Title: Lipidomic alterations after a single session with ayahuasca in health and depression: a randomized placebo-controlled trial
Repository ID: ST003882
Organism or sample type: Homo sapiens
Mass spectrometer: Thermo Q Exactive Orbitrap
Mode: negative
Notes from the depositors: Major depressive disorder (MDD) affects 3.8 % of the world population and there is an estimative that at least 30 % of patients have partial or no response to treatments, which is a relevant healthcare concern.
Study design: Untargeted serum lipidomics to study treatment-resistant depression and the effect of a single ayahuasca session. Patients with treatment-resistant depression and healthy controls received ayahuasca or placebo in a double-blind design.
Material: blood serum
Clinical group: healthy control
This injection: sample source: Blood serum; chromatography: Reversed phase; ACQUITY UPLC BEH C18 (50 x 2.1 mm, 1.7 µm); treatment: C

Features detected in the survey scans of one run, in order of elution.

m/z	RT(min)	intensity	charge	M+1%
127.8974	3.68	7.2e4	-	-
157.9942	3.68	7.2e4	-	-
469.8853	3.69	2.6e5	-	-
146.9721	3.69	1.4e5	-	-
188.8976	3.73	2.1e5	-	-
217.0867	3.74	1.4e5	-	-
173.1043	3.74	1.3e5	-	-
141.0615	3.74	1.2e5	-	-
217.1081	3.74	9.3e4	-	-
193.0870	3.74	7.6e4	-	-
285.2072	3.75	7.7e4	-	-
257.1030	3.75	7.7e4	-	-
412.8739	3.76	1.4e5	-	-
125.9000	3.76	1.3e5	-	-
451.8753	3.76	1.1e5	-	-
221.8003	3.76	9.6e4	-	-
206.9805	3.76	8.5e4	-	-
112.0016	3.78	9.3e4	-	-
156.9515	3.78	7.2e4	-	-
424.8561	3.79	1.2e5	-	-
140.9733	3.79	1.0e5	-	-
435.8612	3.79	9.2e4	-	-
335.8961	3.79	7.5e4	-	-
251.1482	3.79	7.5e4	-	-
366.8859	3.80	3.1e5	-	-
385.9705	3.80	1.7e5	-	-
140.9863	3.80	1.0e5	-	-
127.0764	3.82	9.7e4	-	-
186.1136	3.84	9.5e4	-	-
286.9508	3.85	7.7e4	-	-
282.2520	3.87	8.3e4	-	-
217.0851	3.87	7.7e4	-	-
234.9288	3.89	1.2e5	-	-
127.8973	3.89	7.3e4	-	-
146.9598	3.91	1.3e5	-	-
141.0114	3.92	2.7e5	-	-
188.0353	3.92	1.5e5	-	-
136.8631	3.92	8.9e4	-	-
495.2250	3.94	1.2e5	-	-
231.0872	3.94	7.6e4	-	-
413.2222	3.95	3.9e5	1	23
419.2396	3.95	1.2e5	-	-
165.0193	3.95	8.4e4	-	-
283.1917	3.95	7.9e4	-	-
508.8127	3.96	1.2e5	-	-
429.1982	3.96	8.7e4	-	-
452.8733	3.96	7.8e4	-	-
397.2443	3.97	1.1e5	-	-
393.2676	3.97	1.0e5	-	-
436.8583	3.97	7.7e4	-	-
271.2281	3.97	7.3e4	-	-
218.9633	3.98	9.2e4	-	-
376.8914	3.98	8.8e4	-	-
114.9363	3.98	8.8e4	-	-
293.9455	3.98	7.9e4	-	-
127.9965	3.98	7.2e4	-	-
217.0862	4.00	1.3e5	-	-
125.9001	4.00	1.3e5	-	-
314.8733	4.00	7.7e4	-	-
147.0134	4.00	7.3e4	-	-
225.7957	4.00	7.3e4	-	-
169.0170	4.00	7.1e4	-	-
187.1340	4.01	1.0e5	-	-
146.9600	4.03	1.2e5	-	-
141.0115	4.05	2.4e5	-	-
123.0564	4.05	8.6e4	-	-
154.0146	4.05	8.4e4	-	-
365.8886	4.07	1.6e5	-	-
217.0200	4.07	8.4e4	-	-
140.9735	4.08	1.1e5	-	-
136.8630	4.08	8.1e4	-	-
145.0982	4.09	1.2e5	-	-
331.1763	4.09	7.2e4	-	-
512.8386	4.11	1.0e5	-	-
235.9209	4.11	7.7e4	-	-
294.9425	4.11	7.1e4	-	-
534.8200	4.11	7.1e4	-	-
470.2867	4.12	9.4e4	-	-
241.1809	4.13	9.0e4	-	-
301.0777	4.14	7.6e4	-	-
285.2072	4.14	7.3e4	-	-
371.1704	4.14	7.2e4	-	-
157.0356	4.14	7.1e4	-	-
156.9515	4.15	7.9e4	-	-
125.9000	4.17	1.2e5	-	-
248.0799	4.18	1.2e5	-	-
113.0609	4.18	9.0e4	-	-
217.0857	4.19	8.0e4	-	-
468.8364	4.19	7.5e4	-	-
470.8851	4.23	8.9e4	-	-
332.8838	4.23	7.8e4	-	-
229.0447	4.23	7.2e4	-	-
130.9922	4.25	1.6e5	-	-
141.0115	4.27	2.4e5	-	-
141.0613	4.27	1.3e5	-	-
217.0884	4.27	1.3e5	-	-
147.0134	4.27	7.3e4	-	-
146.9598	4.28	1.3e5	-	-
225.1495	4.28	8.2e4	-	-
431.2285	4.28	7.7e4	-	-
